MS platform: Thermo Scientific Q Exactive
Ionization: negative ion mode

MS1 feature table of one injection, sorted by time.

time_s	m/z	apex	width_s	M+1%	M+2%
846	382.052	1.3e5	8	-	-
848	744.104	9.3e5	8	27	-
848	196.983	6.7e5	8	-	-
848	200.945	6.0e5	7	-	-
848	180.037	4.6e5	12	20	-
848	87.009	4.1e5	8	-	-
848	359.064	4.0e5	8	-	-
848	282.948	3.8e5	7	-	-
848	442.935	3.5e5	7	-	-
848	360.048	3.1e5	8	-	-
848	540.968	2.7e5	8	-	-
848	125.024	2.7e5	7	-	-
848	261.059	2.3e5	7	-	-
848	204.970	2.3e5	5	-	-
848	166.983	2.2e5	19	-	-
848	382.030	2.2e5	4	-	-
848	540.911	2.2e5	6	-	-
848	384.950	2.2e5	5	-	-
848	545.980	2.0e5	7	-	-
848	227.064	2.0e5	5	-	-
848	287.099	2.0e5	10	-	-
848	302.947	1.7e5	6	-	-
848	405.031	1.7e5	7	-	-
848	556.942	1.5e5	7	-	-
848	121.040	1.2e5	10	-	-
848	380.925	1.2e5	6	-	-
848	343.061	1.1e5	5	-	-
849	344.958	9.3e5	9	-	-
849	448.003	9.0e5	12	-	-
849	236.065	7.6e5	19	-	-
849	458.966	7.1e5	8	-	-
849	200.054	6.4e5	18	-	-
849	120.016	5.8e5	10	-	-
849	606.940	5.3e5	9	-	-
849	180.041	4.6e5	15	20	-
849	275.125	4.6e5	8	-	-
849	524.937	4.1e5	7	-	-
849	197.048	3.3e5	22	-	-
849	181.035	3.1e5	12	-	-
849	826.107	2.9e5	7	-	-
849	156.028	2.6e5	8	-	-
849	441.066	2.3e5	5	-	-
849	267.091	2.1e5	7	-	-
849	137.027	2.1e5	21	-	-
849	410.061	2.0e5	9	-	-
849	117.928	2.0e5	22	-	-
849	415.062	2.0e5	7	-	-
849	508.025	1.7e5	7	-	-
849	162.893	1.5e5	7	-	-
849	704.918	1.3e5	5	-	-
849	614.928	1.3e5	5	-	-
849	584.979	1.2e5	7	-	-
849	366.016	1.1e5	10	-	-
850	122.022	5.2e5	14	-	-
850	688.944	4.2e5	6	-	-
850	770.947	3.2e5	7	-	-
850	297.106	3.0e5	6	-	-
850	286.973	2.3e5	7	-	-
850	265.074	2.3e5	18	-	-
850	712.962	2.2e5	5	-	-
850	318.068	2.1e5	6	-	-
850	319.088	2.0e5	5	-	-
850	466.953	1.9e5	7	-	-
850	176.983	1.7e5	7	-	-
850	236.999	1.7e5	9	-	-
850	212.090	1.4e5	11	-	-
852	582.980	8.9e5	7	-	-
852	78.959	7.5e5	4	-	-
852	198.975	5.2e5	14	-	-
852	142.073	4.5e5	14	-	-
852	368.977	4.4e5	8	-	-
852	82.003	4.1e5	8	-	-
852	612.010	3.6e5	11	-	-
852	606.997	3.6e5	7	-	-
852	450.979	3.2e5	11	-	-
852	568.985	3.0e5	10	-	-
852	630.960	2.6e5	7	-	-
852	200.972	2.3e5	7	-	-
852	432.045	2.0e5	11	-	-
852	282.975	1.7e5	4	-	-
852	236.015	1.6e5	11	-	-
853	754.973	9.7e5	10	-	-
853	836.977	7.8e5	8	-	-
853	664.983	7.7e5	8	29	-
853	413.170	5.6e5	14	-	-
853	532.982	5.4e5	10	-	-
853	614.985	5.4e5	8	-	-
853	300.001	5.1e5	6	-	-
853	530.006	5.0e5	12	-	-
853	353.149	4.9e5	14	-	-
853	569.006	4.7e5	11	-	-
853	182.012	4.4e5	19	-	-
853	746.985	4.3e5	7	-	-
853	411.991	4.1e5	15	-	-
853	696.988	3.9e5	11	-	-
853	762.960	3.7e5	5	-	-
853	601.008	3.7e5	6	-	-
853	622.991	3.6e5	6	-	-
853	918.979	3.5e5	5	-	-
853	259.022	3.4e5	16	-	-
853	579.026	3.2e5	6	-	-
853	548.956	3.0e5	8	-	-
853	268.041	2.7e5	14	-	-
853	350.044	2.7e5	8	-	-
853	852.949	2.6e5	5	-	-
853	733.014	2.6e5	6	-	-
853	680.956	2.6e5	12	-	-
853	347.020	2.5e5	14	-	-
853	658.974	2.5e5	6	-	-
853	598.954	2.3e5	11	-	-
853	627.977	2.2e5	7	-	-
853	650.985	1.9e5	5	-	-
853	323.998	1.1e5	7	-	-
854	828.988	3.0e5	6	-	-
854	651.010	2.9e5	7	-	-
854	844.962	2.3e5	6	-	-
854	495.173	1.9e5	7	-	-
854	814.017	1.1e5	6	-	-
854	704.993	1.1e5	5	-	-
854	586.974	1.1e5	6	-	-
855	386.789	6.5e5	7	-	-
855	447.062	5.8e5	11	-	-
855	425.081	5.0e5	10	-	-
856	790.948	3.1e5	10	-	-
856	435.152	3.0e5	11	-	-
856	478.911	2.2e5	7	-	-
856	341.025	1.2e5	7	-	-
856	715.994	1.1e5	6	-	-
857	276.949	8.8e5	18	-	-
857	386.778	7.2e5	10	-	-
857	358.953	5.9e5	18	-	-
857	96.938	5.7e5	4	-	-
857	376.986	4.7e5	7	-	-
857	304.939	4.6e5	11	-	-
857	686.881	4.5e5	13	-	-
857	381.937	3.3e5	13	-	-
857	547.944	3.2e5	9	-	-
857	500.893	3.2e5	9	-	-
857	258.913	3.2e5	14	-	-
857	78.981	3.0e5	16	-	-
857	610.886	2.8e5	13	-	-
857	300.930	2.3e5	10	-	-
857	157.011	2.2e5	7	-	-
859	96.999	8.8e5	17	-	-
859	273.001	6.5e5	8	-	-
859	314.905	5.4e5	10	-	-
859	179.048	5.0e5	13	-	-
859	154.928	4.0e5	16	-	-
859	768.884	3.8e5	12	-	-
859	283.111	3.4e5	23	-	-
859	447.009	3.3e5	7	-	-
859	734.960	3.3e5	12	-	-
860	294.983	7.2e5	8	-	-
860	176.936	4.2e5	9	-	-
860	476.932	3.5e5	12	-	-
860	191.020	3.0e5	11	-	-
860	80.963	2.4e5	16	-	-
860	478.827	1.2e5	7	-	-
861	713.958	8.8e5	11	-	-
861	614.019	7.4e5	9	-	-
861	573.017	7.4e5	5	-	-
861	358.869	7.3e5	10	-	-
861	626.860	6.7e5	11	-	-
861	220.899	6.7e5	11	-	-
861	462.854	6.6e5	11	-	-
861	522.875	6.5e5	13	-	-
861	302.902	6.0e5	12	-	-
861	160.962	6.0e5	16	-	-
861	336.887	5.8e5	9	-	-
861	418.890	5.8e5	13	-	-
861	178.896	5.3e5	13	-	-
861	468.446	5.3e5	8	-	-
861	588.945	4.9e5	9	-	-
861	280.921	4.5e5	10	-	-
861	487.922	4.5e5	12	-	-
861	263.475	4.4e5	8	-	-
861	458.000	4.4e5	5	-	-
861	562.026	4.2e5	7	-	-
861	517.933	3.9e5	7	-	-
861	520.480	3.9e5	9	-	-
861	78.936	3.8e5	13	-	-
861	582.896	3.7e5	7	-	-
861	427.445	3.6e5	8	-	-
861	396.908	3.1e5	10	-	-
861	602.483	2.8e5	8	-	-
861	465.899	2.8e5	9	-	-
861	632.452	2.7e5	7	-	-
861	850.886	2.7e5	7	-	-
861	364.739	2.6e5	13	-	-
861	819.031	2.5e5	7	-	-
861	592.941	2.5e5	15	-	-
861	795.962	2.4e5	11	-	-
861	558.893	2.3e5	9	-	-
861	350.944	2.3e5	16	-	-
861	551.492	2.1e5	15	-	-
861	295.004	1.3e5	11	-	-
861	422.920	1.3e5	11	-	-
863	591.950	9.7e5	16	-	-
863	238.910	9.1e5	13	-	-
863	604.878	8.5e5	12	-	-
863	480.023	8.2e5	7	46	-
863	528.925	7.8e5	13	-	-
863	841.096	7.2e5	8	-	-
863	521.025	6.4e5	12	-	-
863	730.844	6.2e5	13	-	-
863	655.021	6.2e5	7	-	-
863	265.042	5.5e5	9	-	-
863	532.015	4.8e5	8	-	-
863	509.448	4.8e5	16	-	-
863	599.936	4.6e5	8	-	-
863	544.856	4.3e5	10	-	-
863	550.450	3.8e5	8	-	-
863	923.098	3.4e5	8	-	-
863	566.839	3.4e5	9	-	-
863	812.847	3.3e5	9	-	-
863	612.974	3.3e5	22	-	-
863	775.067	3.2e5	8	-	-
863	684.487	3.0e5	13	-	-
863	398.522	2.6e5	5	-	-
863	659.916	2.6e5	12	-	-
863	614.521	2.4e5	7	-	-
863	599.894	1.5e5	8	-	-
863	347.045	1.4e5	11	-	-
863	643.987	1.1e5	9	-	-
864	648.925	9.1e5	17	-	-
864	280.978	7.9e5	60	-	-
864	142.996	7.6e5	36	-	-
864	834.912	6.9e5	16	-	-
864	648.842	5.8e5	12	-	-
864	98.974	5.3e5	19	-	-
864	692.889	5.1e5	13	-	-
864	640.939	5.1e5	12	-	-
864	479.479	3.9e5	11	-	-
864	754.946	3.3e5	12	-	-
864	722.940	2.8e5	12	-	-
864	618.914	2.5e5	7	-	-
864	268.942	2.3e5	11	-	-
864	480.968	1.5e5	17	-	-
864	368.553	1.4e5	5	-	-
865	141.066	9.7e5	17	-	-
865	569.926	8.6e5	14	-	-
865	708.946	8.0e5	18	-	-
865	774.893	7.8e5	15	-	-
865	457.955	7.3e5	13	-	-
865	715.958	7.2e5	21	-	-
865	651.929	6.9e5	15	-	-
865	856.895	6.3e5	13	-	-
865	610.928	5.6e5	17	-	-
865	82.003	5.5e5	25	-	-
865	424.981	5.2e5	18	-	-
865	623.968	4.4e5	16	-	-
865	744.923	3.9e5	11	-	-
865	499.457	3.9e5	12	-	-
865	561.482	3.6e5	17	-	-
865	733.933	3.2e5	12	-	-
865	674.454	3.2e5	12	-	-
865	621.919	2.9e5	9	-	-
865	365.186	2.8e5	18	-	-
865	662.917	2.6e5	8	-	-
865	785.924	2.5e5	7	-	-
867	509.947	6.1e5	16	-	-
867	938.896	5.0e5	9	-	-
867	581.460	5.0e5	12	-	-
867	521.969	4.1e5	21	-	-
867	857.970	3.6e5	8	-	-
867	484.835	3.6e5	13	-	-
867	918.948	3.2e5	13	-	-
867	672.943	2.9e5	17	-	-
867	340.916	2.7e5	17	-	-
867	201.020	2.6e5	12	-	-
867	890.941	2.3e5	11	-	-
868	730.927	6.0e5	22	-	-
868	558.935	5.7e5	14	-	-
868	812.931	5.4e5	21	-	-
868	768.480	5.1e5	16	-	-
868	652.961	5.1e5	12	-	-
868	540.458	4.5e5	17	-	-
868	836.947	3.8e5	15	-	-
868	763.943	3.3e5	8	-	-
868	774.937	3.2e5	8	-	-
868	797.460	3.0e5	13	-	-
868	804.945	3.0e5	9	-	-
868	211.001	2.8e5	11	-	-
868	726.936	2.7e5	13	-	-
868	697.955	2.2e5	14	-	-
868	976.936	1.7e5	11	-	-
868	387.787	1.6e5	23	-	-
868	804.984	1.4e5	9	-	-
869	755.957	7.5e5	12	46	-
869	837.958	5.3e5	13	-	-
869	856.978	5.1e5	26	-	-
869	703.963	4.7e5	12	-	-
869	894.932	3.8e5	7	-	-
869	592.492	3.4e5	9	-	-
869	487.964	3.1e5	5	-	-
869	816.962	3.1e5	7	-	-
869	738.961	2.9e5	21	-	-
869	529.985	2.2e5	8	-	-
869	722.984	1.7e5	15	-	-
869	123.048	1.5e5	12	-	-
869	438.478	1.3e5	13	-	-
869	87.045	1.1e5	8	-	-
871	562.971	9.0e5	18	42	-
871	662.962	8.0e5	13	59	-
871	570.986	6.4e5	11	-	-
871	727.478	4.7e5	16	55	-
871	919.958	3.7e5	11	-	-
871	488.984	3.7e5	5	-	-
871	850.481	3.5e5	11	-	-
871	633.452	3.5e5	8	-	-
871	861.961	3.3e5	17	-	-
871	977.018	3.2e5	11	-	-
871	763.985	3.1e5	9	-	-
871	902.960	2.6e5	21	-	-
871	746.985	1.6e5	24	-	-
871	838.460	1.5e5	9	-	-
871	849.942	1.5e5	11	-	-
871	845.987	1.4e5	16	-	-
872	568.009	8.6e5	27	-	-
872	808.979	8.1e5	28	-	-
872	686.477	6.6e5	13	-	-
872	797.499	5.7e5	5	-	-
872	651.010	4.2e5	16	-	-
872	891.482	2.9e5	16	-	-
872	70.622	1.1e5	17	-	-
873	879.962	6.1e5	16	-	-
873	809.482	3.7e5	12	-	-
873	972.981	3.2e5	20	-	-
873	764.027	3.2e5	5	-	-
873	858.011	2.5e5	11	-	-
875	767.978	1.0e6	17	-	-
875	509.989	5.0e5	18	-	-
875	961.964	3.8e5	21	-	-
875	716.959	1.4e5	13	-	-
876	468.711	7.7e5	34	-	-
876	444.984	6.2e5	35	-	-
876	895.017	6.0e5	29	42	-
876	650.012	6.0e5	44	-	-
876	128.004	3.3e5	18	-	-
876	775.976	3.2e5	23	-	-
876	694.003	2.5e5	17	-	-
876	306.197	1.7e5	49	-	-
876	526.044	1.5e5	5	-	-
876	140.798	1.4e5	8	-	-
877	797.000	9.2e5	24	-	-
877	604.474	7.2e5	7	-	-
877	920.085	6.4e5	9	-	-
877	849.980	5.9e5	35	-	-
877	570.091	5.5e5	9	-	-
877	444.042	4.6e5	7	-	-
877	488.088	3.7e5	7	-	-
877	227.086	3.6e5	9	-	-
877	548.026	3.1e5	7	-	-
877	570.008	3.1e5	5	-	-
877	178.897	1.7e5	8	-	-
878	122.985	6.2e5	11	-	-
878	887.030	3.4e5	13	-	-
878	466.023	3.1e5	8	-	-
878	286.991	2.9e5	8	-	-
878	180.041	2.9e5	8	-	-
878	817.007	2.8e5	21	-	-
878	180.037	2.4e5	30	-	-
880	715.497	5.3e5	7	-	-
880	633.494	4.0e5	17	-	-
880	928.030	3.1e5	8	-	-
880	224.165	1.7e5	13	-	-
881	362.981	9.9e5	59	-	-
881	732.015	5.0e5	24	63	71
881	155.032	3.5e5	31	-	-
881	307.997	3.2e5	20	-	-
881	690.993	2.8e5	26	-	-
881	814.017	2.8e5	36	-	-
881	551.491	2.7e5	7	-	-
881	374.004	1.7e5	12	-	-
883	386.791	7.1e5	11	-	-
883	686.477	4.9e5	15	-	-
883	873.984	2.9e5	9	-	-
883	699.000	1.6e5	15	-	-
883	723.025	1.6e5	17	-	-
883	705.975	1.3e5	11	-	-
883	74.024	1.1e5	18	-	-
884	674.496	6.0e5	28	-	-
884	282.974	2.9e5	18	-	-
884	203.033	1.6e5	11	-	-
885	390.033	8.0e5	47	-	-
885	551.448	5.9e5	24	-	-
885	570.986	4.6e5	7	-	-
885	805.028	3.3e5	21	-	-
885	529.986	3.1e5	15	-	-
885	633.546	2.9e5	15	-	-
885	791.981	2.6e5	22	-	-
885	120.020	1.6e5	37	-	-
885	472.003	1.4e5	19	-	-
885	70.624	1.1e5	5	-	-
887	657.497	5.4e5	27	-	-
887	977.020	3.1e5	9	-	-
887	703.962	2.6e5	12	-	-
887	632.535	1.6e5	19	-	-
888	756.499	5.4e5	8	-	-
888	823.007	3.9e5	18	-	-
